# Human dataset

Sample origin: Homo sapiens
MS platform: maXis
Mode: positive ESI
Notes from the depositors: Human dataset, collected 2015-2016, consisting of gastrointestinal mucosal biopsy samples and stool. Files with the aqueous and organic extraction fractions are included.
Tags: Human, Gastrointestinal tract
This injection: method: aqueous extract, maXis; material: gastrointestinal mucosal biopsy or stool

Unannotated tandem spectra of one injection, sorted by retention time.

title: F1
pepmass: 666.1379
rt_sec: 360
mass_to_charge: [102.0672, 124.0805, 133.0859, 144.0766, 146.0932, 155.0983, 166.0890, 177.1122, 188.1031, 221.1375]
I: [52, 40, 100, 26, 28, 23, 17, 59, 18, 16]

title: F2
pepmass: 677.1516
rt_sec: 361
mass_to_charge: [102.0677, 124.0806, 133.0865, 144.0760, 146.0931, 155.0991, 166.0893, 177.1116, 188.1012, 221.1369]
I: [49, 53, 100, 33, 32, 22, 19, 63, 12, 16]

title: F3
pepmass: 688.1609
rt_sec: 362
mass_to_charge: [102.0673, 124.0803, 133.0865, 144.0761, 146.0934, 155.0988, 166.0895, 177.1116, 188.1016, 221.1384]
I: [61, 35, 100, 21, 34, 23, 14, 66, 14, 17]

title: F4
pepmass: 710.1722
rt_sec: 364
mass_to_charge: [102.0678, 124.0805, 133.0861, 144.0765, 146.0929, 155.0985, 166.0901, 168.1049, 177.1120, 221.1361]
I: [40, 32, 100, 19, 32, 26, 24, 15, 69, 16]

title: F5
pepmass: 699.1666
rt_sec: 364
mass_to_charge: [102.0682, 124.0807, 133.0858, 144.0768, 146.0931, 155.0986, 166.0903, 177.1117, 210.1132, 221.1369]
I: [46, 28, 100, 23, 29, 12, 19, 60, 13, 10]

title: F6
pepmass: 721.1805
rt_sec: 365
mass_to_charge: [102.0672, 124.0804, 133.0865, 144.0767, 146.0932, 155.0982, 166.0893, 177.1123, 188.1023, 221.1380]
I: [42, 37, 100, 25, 28, 24, 19, 78, 15, 21]

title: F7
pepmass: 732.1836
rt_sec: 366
mass_to_charge: [102.0674, 124.0809, 133.0863, 144.0770, 146.0934, 155.0991, 166.0891, 177.1116, 188.1022, 221.1378]
I: [39, 39, 100, 23, 30, 16, 20, 66, 18, 22]

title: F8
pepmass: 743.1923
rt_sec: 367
mass_to_charge: [102.0671, 124.0800, 133.0861, 144.0758, 146.0930, 155.0996, 166.0893, 177.1116, 188.1019, 210.1140]
I: [45, 38, 100, 31, 25, 21, 20, 62, 17, 17]

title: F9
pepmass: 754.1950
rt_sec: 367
mass_to_charge: [102.0678, 124.0804, 133.0860, 144.0760, 146.0942, 155.0984, 166.0885, 177.1118, 188.1013, 221.1376]
I: [35, 31, 100, 20, 32, 15, 16, 60, 13, 18]

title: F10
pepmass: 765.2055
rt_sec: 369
mass_to_charge: [102.0677, 124.0805, 133.0860, 144.0769, 146.0933, 155.0992, 166.0897, 177.1122, 188.1031, 221.1371]
I: [36, 27, 100, 21, 22, 16, 13, 55, 11, 12]

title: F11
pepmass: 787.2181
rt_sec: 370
mass_to_charge: [102.0678, 124.0801, 133.0861, 144.0765, 146.0928, 155.0988, 166.0897, 168.1056, 177.1115, 221.1359]
I: [38, 35, 100, 19, 35, 23, 23, 13, 65, 15]

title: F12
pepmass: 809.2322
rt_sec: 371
mass_to_charge: [102.0681, 124.0803, 133.0861, 144.0763, 146.0933, 155.0988, 166.0898, 168.1053, 177.1118, 188.1026]
I: [27, 37, 100, 23, 20, 18, 17, 16, 59, 15]

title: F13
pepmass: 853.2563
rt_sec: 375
mass_to_charge: [102.0680, 124.0799, 133.0860, 144.0771, 146.0931, 155.0992, 166.0889, 177.1113, 188.1019, 221.1374]
I: [36, 25, 100, 21, 33, 18, 21, 81, 23, 26]

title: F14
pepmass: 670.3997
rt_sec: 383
mass_to_charge: [102.0676, 124.0809, 133.0859, 144.0762, 146.0935, 155.0983, 166.0891, 168.1058, 177.1115, 221.1375]
I: [47, 44, 100, 28, 33, 14, 26, 15, 72, 21]

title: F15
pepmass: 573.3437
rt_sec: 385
mass_to_charge: [102.0674, 124.0808, 133.0862, 144.0762, 146.0937, 152.0588, 155.0981, 174.0717, 177.1114, 221.1379]
I: [51, 71, 100, 31, 28, 15, 19, 19, 71, 17]

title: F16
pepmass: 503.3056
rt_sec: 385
mass_to_charge: [102.0681, 124.0811, 133.0864, 137.0612, 139.0483, 146.0917, 174.0719, 177.1134, 207.0579, 233.0684]
I: [34, 40, 100, 22, 23, 21, 21, 52, 18, 22]

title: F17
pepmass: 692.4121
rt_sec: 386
mass_to_charge: [102.0669, 124.0806, 133.0861, 144.0766, 146.0941, 155.0984, 166.0883, 177.1112, 188.1023, 221.1361]
I: [47, 44, 100, 31, 30, 14, 37, 73, 26, 19]

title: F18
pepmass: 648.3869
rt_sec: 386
mass_to_charge: [102.0680, 124.0805, 133.0864, 144.0757, 146.0924, 155.0986, 166.0890, 177.1118, 188.1026, 221.1366]
I: [44, 42, 100, 41, 30, 16, 22, 64, 17, 15]

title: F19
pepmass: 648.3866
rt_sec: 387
mass_to_charge: [102.0675, 124.0802, 133.0862, 144.0762, 146.0934, 166.0902, 177.1125, 188.1020, 210.1149, 221.1360]
I: [50, 38, 100, 36, 36, 32, 55, 16, 17, 19]

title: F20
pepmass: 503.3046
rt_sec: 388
mass_to_charge: [102.0689, 124.0805, 133.0858, 144.0748, 152.0592, 174.0714, 177.1122, 196.0845, 233.0675, 437.2272]
I: [64, 41, 100, 36, 47, 56, 67, 48, 62, 34]

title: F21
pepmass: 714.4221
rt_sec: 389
mass_to_charge: [102.0683, 124.0806, 133.0861, 144.0760, 146.0948, 166.0891, 168.1059, 177.1123, 188.1010, 210.1152]
I: [28, 36, 100, 36, 24, 40, 28, 71, 23, 22]

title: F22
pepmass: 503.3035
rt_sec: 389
mass_to_charge: [102.0674, 124.0802, 133.0857, 144.0752, 152.0597, 174.0721, 177.1118, 196.0836, 233.0697, 277.0973]
I: [41, 73, 100, 46, 41, 44, 90, 45, 52, 61]

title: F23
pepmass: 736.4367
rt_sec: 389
mass_to_charge: [102.0677, 124.0792, 133.0857, 144.0765, 146.0933, 166.0886, 177.1111, 188.1023, 210.1155, 232.1300]
I: [30, 26, 100, 60, 48, 42, 82, 40, 24, 26]

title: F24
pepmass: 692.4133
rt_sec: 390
mass_to_charge: [102.0678, 124.0808, 133.0868, 144.0767, 146.0941, 166.0894, 168.1062, 177.1121, 188.1005, 221.1373]
I: [43, 50, 100, 31, 30, 41, 20, 95, 27, 32]

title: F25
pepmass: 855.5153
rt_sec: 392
mass_to_charge: [120.0812, 129.1023, 133.0859, 144.0744, 159.0930, 168.1082, 177.1104, 188.1026, 210.1152, 232.1255]
I: [40, 100, 47, 45, 42, 32, 42, 63, 34, 35]

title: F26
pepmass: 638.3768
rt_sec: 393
mass_to_charge: [102.0679, 120.0810, 124.0807, 133.0861, 144.0768, 146.0921, 166.0883, 174.0704, 177.1116, 188.1023]
I: [50, 17, 37, 100, 49, 45, 52, 19, 69, 17]

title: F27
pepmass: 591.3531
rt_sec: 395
mass_to_charge: [102.0675, 124.0793, 133.0863, 144.0763, 146.0919, 166.0897, 177.1129, 199.0919, 210.1135, 284.1362]
I: [47, 43, 100, 63, 46, 22, 63, 18, 21, 19]

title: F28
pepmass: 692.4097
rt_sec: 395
mass_to_charge: [102.0664, 124.0781, 133.0858, 144.0762, 146.0932, 166.0891, 177.1114, 188.1020, 221.1367, 232.1263]
I: [38, 25, 100, 54, 32, 30, 52, 29, 39, 18]

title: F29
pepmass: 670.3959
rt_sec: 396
mass_to_charge: [102.0662, 124.0795, 133.0853, 144.0753, 146.0928, 155.0974, 166.0901, 177.1122, 221.1360, 232.1228]
I: [51, 59, 100, 50, 50, 28, 28, 72, 40, 24]

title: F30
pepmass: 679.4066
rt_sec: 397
mass_to_charge: [102.0681, 124.0792, 133.0863, 144.0754, 146.0925, 166.0881, 177.1108, 188.1010, 210.1146, 622.0275]
I: [81, 59, 100, 55, 50, 60, 87, 62, 67, 77]

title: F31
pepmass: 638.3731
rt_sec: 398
mass_to_charge: [102.0678, 124.0807, 133.0861, 144.0771, 146.0922, 166.0906, 177.1157, 188.0983, 196.0873, 262.1249]
I: [64, 30, 100, 75, 31, 36, 58, 35, 25, 29]

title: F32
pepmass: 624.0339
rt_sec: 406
mass_to_charge: [393.9681, 477.9890, 540.0040, 558.0134, 622.0281, 624.0300]
I: [3, 4, 12, 3, 100, 4]

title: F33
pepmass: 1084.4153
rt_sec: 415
mass_to_charge: [120.0795, 129.1007, 136.0733, 216.0968, 716.9362, 824.0082, 889.0190, 996.5396, 1047.5696, 1048.1075]
I: [100, 76, 44, 44, 44, 50, 44, 45, 51, 66]

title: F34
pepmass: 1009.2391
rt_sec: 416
mass_to_charge: [120.0800, 129.1026, 187.0720, 216.0972, 259.1053, 630.4119, 716.4385, 716.9424, 823.4952, 824.0056]
I: [100, 38, 22, 27, 18, 19, 17, 17, 17, 19]

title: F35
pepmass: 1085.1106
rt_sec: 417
mass_to_charge: [120.0804, 129.1022, 201.1262, 216.0972, 630.9229, 716.9417, 824.0035, 996.5514, 1047.0870, 1047.6008]
I: [80, 100, 41, 43, 41, 43, 52, 52, 40, 59]

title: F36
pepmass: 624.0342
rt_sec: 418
mass_to_charge: [393.9707, 415.9718, 455.9852, 475.9915, 477.9882, 540.0043, 558.0136, 622.0290]
I: [3, 3, 3, 3, 6, 14, 6, 100]

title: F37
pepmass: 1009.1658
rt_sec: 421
mass_to_charge: [110.0699, 120.0799, 129.1014, 130.0518, 216.0967, 259.1075, 716.9437, 823.5129, 824.0058, 889.0182]
I: [30, 82, 100, 26, 42, 26, 34, 28, 28, 28]

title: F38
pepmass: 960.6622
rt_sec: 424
mass_to_charge: [110.0714, 120.0829, 129.1027, 136.0775, 159.0875, 183.1497, 226.1591, 286.0942, 500.2443, 809.5878]
I: [87, 100, 67, 100, 64, 48, 39, 29, 32, 33]

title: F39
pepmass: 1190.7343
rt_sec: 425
mass_to_charge: [129.1030, 201.0882, 216.0995, 229.0828, 244.0909, 246.1071, 293.1112, 357.1382, 470.2231, 571.2893]
I: [23, 41, 21, 42, 100, 22, 20, 70, 50, 20]

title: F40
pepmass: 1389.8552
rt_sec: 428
mass_to_charge: [104.0513, 120.0819, 136.0743, 216.0950, 244.0918, 357.1407, 488.2053, 571.2685, 682.2938, 1175.9348]
I: [35, 50, 32, 32, 100, 46, 32, 42, 37, 31]

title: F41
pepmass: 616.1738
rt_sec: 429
mass_to_charge: [233.0664, 481.2728, 498.1500, 543.1406, 555.1608, 557.1602, 558.1649, 559.1686, 614.1758, 616.1742]
I: [3, 3, 4, 3, 3, 49, 16, 3, 6, 100]

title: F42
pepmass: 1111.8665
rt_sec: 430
mass_to_charge: [120.0810, 199.1047, 229.0800, 235.1078, 244.0905, 246.1062, 259.0893, 357.1360, 357.1729, 470.2197]
I: [47, 27, 44, 38, 100, 39, 28, 59, 36, 39]

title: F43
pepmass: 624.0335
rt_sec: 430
mass_to_charge: [413.9759, 455.9868, 475.9905, 477.9875, 540.0037, 558.0153, 622.0281, 624.0334]
I: [3, 3, 3, 6, 16, 5, 100, 4]

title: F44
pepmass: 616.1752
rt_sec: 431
mass_to_charge: [498.1506, 499.1425, 543.1481, 555.1608, 557.1622, 558.1639, 559.1666, 614.1780, 616.1748]
I: [4, 2, 2, 3, 55, 19, 5, 6, 100]

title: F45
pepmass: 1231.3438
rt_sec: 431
mass_to_charge: [129.0993, 173.0931, 498.1443, 555.1333, 571.1771, 613.1785, 615.1667, 616.1714, 617.1769, 1231.3463]
I: [23, 13, 13, 14, 18, 22, 100, 84, 20, 48]

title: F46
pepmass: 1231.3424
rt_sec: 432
mass_to_charge: [571.1816, 572.1818, 597.1592, 613.1794, 614.1796, 615.1636, 616.1685, 617.1663, 618.1653, 1231.3472]
I: [35, 13, 17, 17, 13, 100, 74, 29, 14, 38]

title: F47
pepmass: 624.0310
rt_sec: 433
mass_to_charge: [393.9689, 475.9894, 477.9871, 540.0052, 558.0155, 622.0277, 624.0323]
I: [3, 3, 6, 15, 5, 100, 3]

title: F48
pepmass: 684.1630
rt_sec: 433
mass_to_charge: [120.0785, 121.0854, 521.1357, 522.1412, 594.1702, 612.1768, 622.0317, 639.1550, 656.1635, 657.1711]
I: [49, 26, 100, 41, 57, 29, 65, 29, 73, 46]

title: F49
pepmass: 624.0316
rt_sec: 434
mass_to_charge: [393.9703, 455.9858, 475.9920, 477.9884, 540.0059, 558.0147, 622.0287]
I: [4, 3, 4, 6, 13, 4, 100]

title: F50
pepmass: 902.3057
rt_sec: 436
mass_to_charge: [102.0515, 110.0717, 120.0797, 129.1025, 136.0744, 159.0918, 511.2588, 616.1744, 617.1754, 812.7607]
I: [15, 18, 28, 27, 38, 17, 15, 100, 62, 16]

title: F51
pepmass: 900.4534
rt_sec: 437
mass_to_charge: [110.0717, 120.0812, 129.1015, 136.0757, 159.0921, 213.0906, 243.1348, 353.2138, 616.1752, 617.1703]
I: [28, 35, 44, 30, 30, 19, 16, 21, 100, 23]

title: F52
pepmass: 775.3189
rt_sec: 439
mass_to_charge: [104.0534, 120.0823, 129.1021, 130.0641, 136.0768, 159.0892, 299.1368, 313.1533, 314.1543, 475.1654]
I: [18, 30, 40, 23, 26, 27, 20, 100, 29, 34]

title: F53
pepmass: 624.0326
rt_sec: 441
mass_to_charge: [393.9684, 455.9868, 475.9936, 477.9884, 540.0055, 558.0159, 622.0292, 624.0340]
I: [4, 3, 3, 6, 16, 4, 100, 4]

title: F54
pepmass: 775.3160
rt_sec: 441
mass_to_charge: [110.0714, 120.0812, 129.1017, 136.0760, 209.1006, 299.1351, 313.1515, 314.1571, 457.1610, 475.1722]
I: [10, 14, 25, 14, 12, 9, 100, 14, 9, 17]

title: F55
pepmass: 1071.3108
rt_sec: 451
mass_to_charge: [110.0722, 120.0763, 129.1033, 136.0738, 159.0937, 173.1246, 181.0933, 209.0944, 330.1412, 622.0276]
I: [30, 28, 100, 37, 27, 29, 27, 31, 29, 43]

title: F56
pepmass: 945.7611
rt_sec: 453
mass_to_charge: [120.0813, 129.1020, 136.0750, 171.1138, 186.1216, 199.1069, 284.1243, 482.2357, 794.4216, 804.3892]
I: [96, 100, 75, 38, 31, 39, 36, 31, 43, 34]

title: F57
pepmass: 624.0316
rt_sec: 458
mass_to_charge: [393.9703, 455.9862, 475.9917, 477.9886, 540.0050, 558.0140, 622.0289]
I: [4, 3, 4, 6, 13, 4, 100]

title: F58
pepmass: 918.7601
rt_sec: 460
mass_to_charge: [101.0702, 120.0815, 129.1013, 136.0758, 159.0961, 242.1449, 284.1998, 314.1160, 315.1272, 428.2126]
I: [55, 73, 93, 100, 69, 61, 50, 50, 56, 55]

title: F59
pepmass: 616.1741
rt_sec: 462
mass_to_charge: [177.1125, 498.1433, 543.1438, 555.1636, 557.1643, 558.0354, 558.1638, 559.1696, 614.1776, 616.1736]
I: [4, 4, 3, 3, 46, 5, 20, 7, 7, 100]

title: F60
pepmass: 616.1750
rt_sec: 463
mass_to_charge: [327.2071, 498.1503, 544.0740, 555.1681, 556.1761, 557.1625, 558.1631, 559.1711, 614.1742, 616.1743]
I: [3, 4, 3, 7, 4, 49, 19, 5, 5, 100]

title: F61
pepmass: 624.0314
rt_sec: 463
mass_to_charge: [393.9682, 475.9918, 477.9875, 540.0054, 558.0157, 622.0291]
I: [4, 3, 5, 13, 5, 100]

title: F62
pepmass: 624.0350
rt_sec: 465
mass_to_charge: [393.9686, 475.9908, 477.9883, 540.0047, 558.0168, 622.0291, 624.0322]
I: [3, 4, 6, 14, 6, 100, 3]

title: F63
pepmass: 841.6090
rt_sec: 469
mass_to_charge: [120.0820, 129.1022, 136.0761, 143.1178, 171.1118, 201.1207, 244.0909, 258.1067, 326.1710, 525.2661]
I: [100, 88, 77, 46, 49, 43, 56, 59, 70, 52]

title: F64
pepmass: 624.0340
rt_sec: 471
mass_to_charge: [393.9700, 475.9899, 477.9876, 540.0048, 558.0164, 622.0293]
I: [4, 4, 6, 15, 7, 100]

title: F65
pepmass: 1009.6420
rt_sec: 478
mass_to_charge: [120.0817, 129.1026, 136.0768, 183.1481, 216.1039, 244.0942, 284.1955, 314.1136, 326.1702, 794.4034]
I: [100, 64, 92, 73, 48, 47, 54, 65, 50, 47]

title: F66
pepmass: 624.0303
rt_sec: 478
mass_to_charge: [393.9690, 475.9918, 477.9893, 540.0048, 558.0143, 622.0287]
I: [4, 4, 6, 14, 5, 100]

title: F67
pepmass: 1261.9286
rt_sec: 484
mass_to_charge: [120.0842, 129.1001, 183.1468, 204.1327, 242.1508, 314.1158, 315.1244, 326.1679, 631.3394, 794.3930]
I: [40, 45, 31, 48, 39, 41, 35, 100, 45, 30]

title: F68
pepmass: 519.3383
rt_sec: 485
mass_to_charge: [86.0927, 104.1074, 124.9992, 146.9809, 163.0160, 184.0728, 220.0349, 335.2566, 394.0410, 419.1963]
I: [8, 35, 20, 8, 8, 100, 9, 9, 9, 8]

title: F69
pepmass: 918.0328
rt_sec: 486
mass_to_charge: [120.0788, 129.1013, 136.0759, 157.1345, 183.1491, 185.1249, 315.1268, 326.1711, 327.2324, 428.2098]
I: [82, 84, 100, 46, 46, 49, 53, 69, 42, 54]

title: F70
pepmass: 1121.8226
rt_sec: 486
mass_to_charge: [120.0800, 136.0778, 204.1323, 244.0922, 314.1143, 315.1272, 326.1688, 525.2592, 794.4063, 907.4822]
I: [57, 100, 56, 55, 63, 90, 86, 69, 98, 75]

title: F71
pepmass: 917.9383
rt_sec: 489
mass_to_charge: [120.0806, 136.0755, 183.1493, 244.0928, 282.2732, 284.1974, 315.1286, 326.1687, 794.4026, 795.4178]
I: [57, 100, 50, 91, 53, 45, 77, 56, 64, 48]

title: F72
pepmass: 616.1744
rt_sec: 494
mass_to_charge: [131.0632, 254.1388, 486.6851, 498.5183, 543.1533, 557.1597, 558.0190, 558.1613, 559.1685, 616.1764]
I: [10, 15, 10, 11, 9, 47, 10, 19, 9, 100]

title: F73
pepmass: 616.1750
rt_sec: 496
mass_to_charge: [102.0673, 146.0938, 151.0031, 166.0918, 424.4936, 498.1472, 557.1617, 558.1570, 614.1825, 616.1742]
I: [6, 6, 6, 7, 6, 7, 36, 18, 6, 100]

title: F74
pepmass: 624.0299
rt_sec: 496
mass_to_charge: [393.9685, 455.9843, 475.9943, 477.9872, 540.0047, 558.0142, 622.0283, 624.0281]
I: [3, 3, 3, 5, 13, 5, 100, 3]

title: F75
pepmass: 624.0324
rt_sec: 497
mass_to_charge: [393.9705, 415.9733, 455.9866, 475.9908, 477.9880, 540.0059, 558.0160, 622.0288]
I: [4, 3, 3, 4, 6, 15, 5, 100]

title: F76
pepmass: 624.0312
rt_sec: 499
mass_to_charge: [393.9695, 455.9843, 475.9945, 477.9876, 540.0040, 558.0161, 622.0287]
I: [3, 3, 4, 5, 13, 4, 100]

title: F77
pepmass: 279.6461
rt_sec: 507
mass_to_charge: [104.1081, 112.9922, 125.0007, 136.9310, 154.9409, 162.9471, 180.9577, 184.0731, 198.9650, 240.1002]
I: [29, 26, 22, 21, 17, 48, 18, 100, 13, 13]

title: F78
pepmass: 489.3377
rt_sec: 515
mass_to_charge: [111.8434, 121.0833, 160.0136, 212.0808, 285.9379, 338.9825, 376.0779, 435.5042, 445.2139, 489.3377]
I: [12, 10, 11, 10, 10, 15, 14, 12, 11, 100]

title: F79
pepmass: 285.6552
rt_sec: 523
mass_to_charge: [104.1087, 118.9190, 124.9996, 136.9301, 154.9381, 162.9463, 180.9605, 184.0721, 240.0299, 254.9903]
I: [100, 66, 61, 80, 28, 69, 44, 97, 27, 32]

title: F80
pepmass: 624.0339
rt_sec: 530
mass_to_charge: [393.9690, 475.9934, 477.9870, 540.0063, 558.0170, 622.0279]
I: [3, 4, 5, 12, 5, 100]

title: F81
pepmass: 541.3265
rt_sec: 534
mass_to_charge: [104.1077, 146.9824, 184.0737, 339.2862, 340.2897, 475.2143, 485.2605, 486.2630, 504.3411, 541.3281]
I: [44, 19, 12, 25, 6, 8, 100, 15, 15, 6]

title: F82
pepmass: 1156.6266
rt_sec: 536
mass_to_charge: [104.1077, 139.0956, 186.0873, 225.0250, 485.2642, 486.2662, 544.3358, 545.3388, 546.3350, 891.8104]
I: [28, 6, 5, 7, 45, 12, 100, 26, 13, 5]

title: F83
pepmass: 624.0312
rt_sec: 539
mass_to_charge: [393.9681, 455.9868, 477.9887, 540.0043, 558.0140, 622.0291, 624.0333]
I: [3, 3, 6, 15, 4, 100, 3]

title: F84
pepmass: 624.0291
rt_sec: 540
mass_to_charge: [393.9708, 475.9913, 477.9880, 540.0043, 558.0158, 622.0292]
I: [3, 3, 4, 12, 5, 100]

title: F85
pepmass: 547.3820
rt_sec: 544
mass_to_charge: [145.0806, 177.1205, 184.0724, 411.9788, 430.0805, 441.2093, 459.3202, 485.2626, 486.2620, 547.3833]
I: [8, 7, 37, 8, 7, 11, 7, 16, 8, 100]

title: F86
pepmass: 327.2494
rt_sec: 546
mass_to_charge: [104.9607, 153.0742, 161.1358, 176.9597, 223.2014, 257.9969, 268.8755, 285.0668, 285.2247, 327.2494]
I: [13, 15, 13, 13, 13, 13, 14, 13, 12, 100]

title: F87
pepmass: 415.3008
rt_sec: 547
mass_to_charge: [124.1353, 131.0860, 136.9305, 176.9014, 284.9257, 310.9093, 329.9452, 342.0268, 372.4394, 415.3018]
I: [10, 10, 8, 8, 9, 13, 8, 9, 9, 100]

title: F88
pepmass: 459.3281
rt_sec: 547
mass_to_charge: [168.9978, 205.0508, 284.1301, 298.8242, 309.0907, 333.8755, 400.7934, 417.0190, 441.7435, 459.3276]
I: [12, 13, 13, 12, 12, 14, 12, 12, 13, 100]

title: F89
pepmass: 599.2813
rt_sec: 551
mass_to_charge: [104.1091, 253.1359, 299.1317, 313.1551, 314.1534, 315.1602, 341.3032, 342.3110, 466.1942, 555.2162]
I: [8, 7, 12, 100, 18, 9, 46, 13, 6, 7]

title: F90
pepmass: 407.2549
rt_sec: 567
mass_to_charge: [105.0735, 107.0879, 112.9998, 161.1359, 169.0251, 218.0462, 310.1237, 339.2160, 373.7311, 395.9673]
I: [12, 20, 84, 19, 100, 12, 12, 21, 11, 10]

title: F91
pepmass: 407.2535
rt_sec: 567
mass_to_charge: [93.0741, 112.9993, 169.0253, 177.1610, 184.0690, 226.1219, 293.8805, 330.6796, 337.1990, 351.9172]
I: [9, 100, 70, 9, 10, 8, 8, 8, 11, 8]

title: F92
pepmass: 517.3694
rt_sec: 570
mass_to_charge: [104.1063, 112.0202, 124.9972, 164.9118, 184.0735, 240.9525, 277.9713, 428.9874, 459.2521, 517.3691]
I: [8, 9, 9, 8, 11, 8, 9, 8, 17, 100]

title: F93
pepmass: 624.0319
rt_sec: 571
mass_to_charge: [393.9694, 455.9854, 475.9936, 477.9886, 540.0048, 558.0145, 622.0289]
I: [3, 4, 5, 6, 15, 6, 100]

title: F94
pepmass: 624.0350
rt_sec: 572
mass_to_charge: [393.9708, 455.9843, 477.9884, 540.0058, 558.0151, 622.0289]
I: [4, 4, 6, 14, 5, 100]

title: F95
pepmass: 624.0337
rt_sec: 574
mass_to_charge: [393.9690, 455.9857, 475.9930, 477.9875, 540.0049, 558.0135, 622.0288]
I: [3, 3, 4, 6, 12, 5, 100]

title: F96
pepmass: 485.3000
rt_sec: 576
mass_to_charge: [154.9414, 176.9911, 234.9029, 294.3116, 308.9440, 443.2244, 445.2649, 461.2360, 479.2324, 480.2375]
I: [31, 51, 31, 32, 28, 35, 100, 34, 32, 31]

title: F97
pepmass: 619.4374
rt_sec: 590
mass_to_charge: [331.9545, 393.9695, 413.9743, 415.9710, 455.9867, 475.9909, 477.9889, 540.0062, 558.0151, 619.4366]
I: [12, 25, 15, 16, 21, 24, 49, 100, 30, 13]

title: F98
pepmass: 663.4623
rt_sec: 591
mass_to_charge: [144.0731, 184.0692, 199.1211, 265.1391, 476.0531, 536.6444, 540.0026, 602.0107, 622.0259, 663.4703]
I: [15, 12, 9, 9, 9, 9, 10, 10, 83, 100]

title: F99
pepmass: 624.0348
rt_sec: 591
mass_to_charge: [393.9688, 413.9768, 475.9924, 477.9884, 540.0046, 558.0145, 622.0283, 624.0308]
I: [4, 3, 3, 5, 14, 5, 100, 3]

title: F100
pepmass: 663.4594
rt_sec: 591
mass_to_charge: [133.0851, 170.0187, 283.2686, 373.1196, 452.0172, 545.1841, 583.9688, 622.0242, 661.8647, 663.4634]
I: [19, 7, 7, 8, 7, 9, 8, 49, 7, 100]

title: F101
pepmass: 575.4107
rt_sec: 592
mass_to_charge: [104.1102, 152.0590, 184.0757, 328.9555, 389.3224, 394.7800, 400.0926, 411.4698, 490.7813, 575.4109]
I: [10, 8, 12, 9, 8, 8, 8, 8, 10, 100]

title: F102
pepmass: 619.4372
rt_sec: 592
mass_to_charge: [331.9509, 393.9718, 413.9752, 455.9865, 475.9919, 477.9873, 540.0043, 541.0056, 558.0143, 619.4381]
I: [17, 21, 16, 20, 18, 38, 100, 15, 35, 23]

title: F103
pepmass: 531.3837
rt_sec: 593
mass_to_charge: [128.9665, 146.0891, 210.1174, 233.0666, 257.8788, 353.1953, 393.1961, 457.2032, 489.2308, 531.3827]
I: [6, 7, 7, 8, 9, 7, 7, 11, 8, 100]

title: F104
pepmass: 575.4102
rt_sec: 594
mass_to_charge: [146.0843, 182.9155, 277.1125, 391.9658, 412.7871, 483.1706, 497.1997, 499.6968, 552.2845, 575.4114]
I: [9, 9, 8, 8, 7, 8, 8, 11, 9, 100]

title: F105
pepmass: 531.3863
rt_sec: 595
mass_to_charge: [139.0604, 206.0009, 303.8998, 336.0466, 339.2207, 444.7312, 475.1980, 483.7132, 489.2402, 531.3859]
I: [6, 6, 6, 7, 9, 6, 6, 7, 11, 100]

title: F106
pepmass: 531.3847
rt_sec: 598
mass_to_charge: [130.9995, 150.9478, 168.9523, 200.9733, 201.0833, 218.1050, 224.9861, 352.2571, 475.2087, 531.3853]
I: [5, 7, 6, 4, 4, 4, 6, 4, 5, 100]

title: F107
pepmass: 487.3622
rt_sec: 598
mass_to_charge: [150.9470, 181.9049, 224.9872, 315.1101, 365.9313, 434.1928, 456.6965, 457.1933, 459.0856, 487.3558]
I: [18, 6, 10, 6, 6, 8, 6, 8, 6, 100]

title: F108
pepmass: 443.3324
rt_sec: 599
mass_to_charge: [132.9956, 154.9316, 158.9254, 199.9617, 267.9399, 271.9126, 313.2686, 321.8046, 341.2386, 443.3318]
I: [10, 11, 12, 10, 10, 11, 12, 10, 13, 100]

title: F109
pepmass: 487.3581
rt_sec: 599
mass_to_charge: [53.9254, 150.9478, 157.0069, 168.9573, 337.9025, 343.9842, 416.9665, 445.2513, 475.2129, 487.3589]
I: [5, 11, 4, 7, 5, 5, 5, 6, 6, 100]

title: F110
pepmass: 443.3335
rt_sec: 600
mass_to_charge: [176.8089, 239.1982, 243.1294, 257.8308, 260.0181, 323.2366, 330.7846, 337.9644, 440.9035, 443.3332]
I: [10, 8, 13, 12, 8, 10, 9, 9, 9, 100]

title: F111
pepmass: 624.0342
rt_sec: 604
mass_to_charge: [393.9690, 475.9933, 477.9877, 540.0052, 558.0134, 622.0295]
I: [4, 4, 5, 12, 4, 100]

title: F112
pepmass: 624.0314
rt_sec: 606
mass_to_charge: [415.9717, 455.9852, 477.9875, 540.0052, 558.0159, 622.0287]
I: [3, 3, 6, 14, 5, 100]

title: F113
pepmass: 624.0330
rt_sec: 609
mass_to_charge: [393.9702, 477.9884, 540.0067, 558.0154, 622.0288]
I: [4, 6, 15, 5, 100]

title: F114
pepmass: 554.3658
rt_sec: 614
mass_to_charge: [144.0827, 184.0684, 252.1423, 293.1509, 352.6531, 355.4204, 370.9815, 397.1920, 478.9713, 554.3671]
I: [14, 18, 15, 14, 19, 14, 16, 16, 16, 100]

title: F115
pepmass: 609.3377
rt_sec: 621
mass_to_charge: [102.0654, 153.0965, 161.0854, 165.0921, 166.0916, 198.9527, 205.0651, 221.1163, 431.3910, 609.3347]
I: [7, 8, 7, 100, 15, 7, 7, 8, 9, 35]

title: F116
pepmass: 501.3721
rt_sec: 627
mass_to_charge: [191.1482, 213.9979, 256.9399, 274.9038, 320.1963, 341.1734, 380.0674, 399.7463, 461.2926, 501.3736]
I: [8, 9, 9, 9, 8, 10, 9, 8, 9, 100]

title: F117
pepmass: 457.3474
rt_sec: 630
mass_to_charge: [137.0470, 159.0759, 185.1400, 198.9865, 227.0773, 255.8596, 286.2845, 307.9198, 342.3220, 457.3474]
I: [10, 10, 10, 10, 10, 10, 10, 11, 12, 100]

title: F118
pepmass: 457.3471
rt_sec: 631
mass_to_charge: [117.9589, 169.0216, 190.9254, 208.9161, 284.8451, 305.0662, 330.7482, 341.3041, 342.3102, 457.3452]
I: [15, 12, 7, 8, 8, 10, 7, 8, 12, 100]
